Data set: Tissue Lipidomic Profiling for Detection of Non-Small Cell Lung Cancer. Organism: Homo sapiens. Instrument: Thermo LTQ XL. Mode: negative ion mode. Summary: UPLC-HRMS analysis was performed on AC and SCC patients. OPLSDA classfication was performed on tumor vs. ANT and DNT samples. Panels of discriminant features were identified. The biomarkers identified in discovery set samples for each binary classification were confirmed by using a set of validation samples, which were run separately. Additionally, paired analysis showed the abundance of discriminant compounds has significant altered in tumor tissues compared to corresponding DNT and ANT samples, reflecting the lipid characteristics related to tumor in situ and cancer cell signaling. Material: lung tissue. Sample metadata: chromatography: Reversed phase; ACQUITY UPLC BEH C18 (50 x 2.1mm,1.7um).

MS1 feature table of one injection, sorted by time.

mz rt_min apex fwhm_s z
611.3902 5.11 1.2e6 7 -
905.5187 5.11 9.6e5 12 -
1087.6209 5.11 9.5e5 10 -
1111.6220 5.11 9.1e5 11 -
574.4179 5.11 6.9e5 7 -
455.1023 5.13 1.4e6 7 -
339.2001 5.13 1.2e6 18 -
325.1845 5.13 1.2e6 16 -
561.2273 5.13 1.1e6 5 -
1135.6215 5.13 1.0e6 7 -
877.5428 5.13 9.6e5 10 -
899.5301 5.13 8.9e5 11 -
265.0563 5.13 8.5e5 30 -
615.4948 5.13 8.0e5 9 -
530.4341 5.13 7.5e5 11 -
311.1687 5.13 6.3e5 10 -
857.4102 5.15 1.4e6 7 -
843.5194 5.15 1.2e6 15 -
1163.6503 5.15 1.1e6 9 -
855.5013 5.15 1.1e6 14 -
818.5051 5.15 1.0e6 9 -
293.1793 5.15 9.8e5 10 -
812.5206 5.15 9.4e5 7 -
548.4087 5.15 8.3e5 8 -
728.5303 5.15 7.8e5 8 -
565.2299 5.15 7.6e5 6 -
372.1400 5.15 7.5e5 9 -
721.5498 5.15 5.3e5 15 -
265.1478 5.18 1.4e6 17 -
485.2733 5.18 1.2e6 7 -
792.5525 5.18 1.2e6 8 -
563.2280 5.18 1.2e6 11 -
879.5610 5.18 9.8e5 15 -
139.0058 5.18 9.5e5 21 -
577.4847 5.18 8.5e5 10 -
870.5385 5.18 7.5e5 22 -
1137.6340 5.18 7.3e5 10 -
555.4425 5.18 6.9e5 9 -
686.4761 5.20 1.3e6 9 -
220.8854 5.20 1.2e6 6 -
214.6323 5.20 9.5e5 7 -
735.5109 5.20 6.5e5 17 -
221.1361 5.20 5.5e5 7 -
341.1260 5.22 9.2e5 5 -
469.0211 5.22 7.9e5 24 -
323.0792 5.26 1.3e6 27 -
174.0115 5.26 1.0e6 26 -
883.4204 5.26 7.3e5 5 -
313.0598 5.26 6.4e5 15 -
265.0734 5.26 5.1e5 10 -
146.0348 5.26 4.0e5 40 -
981.5521 5.28 1.2e6 11 -
108.0189 5.28 3.5e5 9 -
141.0195 5.30 7.2e5 49 -
279.0528 5.30 6.9e5 13 -
225.0611 5.30 6.2e5 56 -
322.0826 5.30 6.2e5 8 -
716.5249 5.30 5.5e5 12 -
132.8666 5.30 4.7e5 8 -
158.0349 5.30 4.1e5 10 -
174.9551 5.30 3.8e5 8 -
140.0242 5.30 3.5e5 7 -
295.0841 5.30 3.3e5 11 -
116.0240 5.30 3.1e5 13 -
182.0351 5.30 2.9e5 40 -
136.0140 5.30 2.8e5 39 -
602.4824 5.32 4.5e5 8 -
180.8585 5.32 3.7e5 11 -
116.9272 5.32 2.8e5 9 -
187.0244 5.32 2.7e5 7 -
183.0303 5.32 2.4e5 34 -
870.5857 5.32 2.3e5 7 -
179.8730 5.32 1.7e5 7 -
1061.6035 5.35 1.2e6 13 1
905.5780 5.35 1.1e6 8 -
893.5035 5.35 7.7e5 14 -
766.5029 5.35 4.2e5 6 -
719.5538 5.35 3.9e5 8 -
118.0496 5.35 3.2e5 41 -
119.0237 5.35 3.2e5 41 -
897.3695 5.35 3.0e5 15 -
191.0278 5.35 2.9e5 18 -
894.3689 5.35 2.8e5 8 -
293.0685 5.35 2.7e5 24 -
187.0410 5.35 2.3e5 18 -
115.9193 5.35 2.2e5 10 -
171.0302 5.35 2.1e5 9 -
135.0188 5.35 2.0e5 31 -
648.3859 5.35 1.8e5 10 -
785.5342 5.37 1.0e6 11 1
1111.6207 5.37 8.7e5 11 1
132.0190 5.37 8.2e5 62 -
308.9841 5.37 6.0e5 22 -
812.5456 5.37 5.5e5 8 -
170.0349 5.37 4.4e5 23 -
947.3851 5.37 4.3e5 10 -
223.0074 5.37 4.0e5 17 -
155.0351 5.37 3.0e5 3 -
278.0563 5.37 2.8e5 3 -
945.3861 5.37 2.5e5 10 -
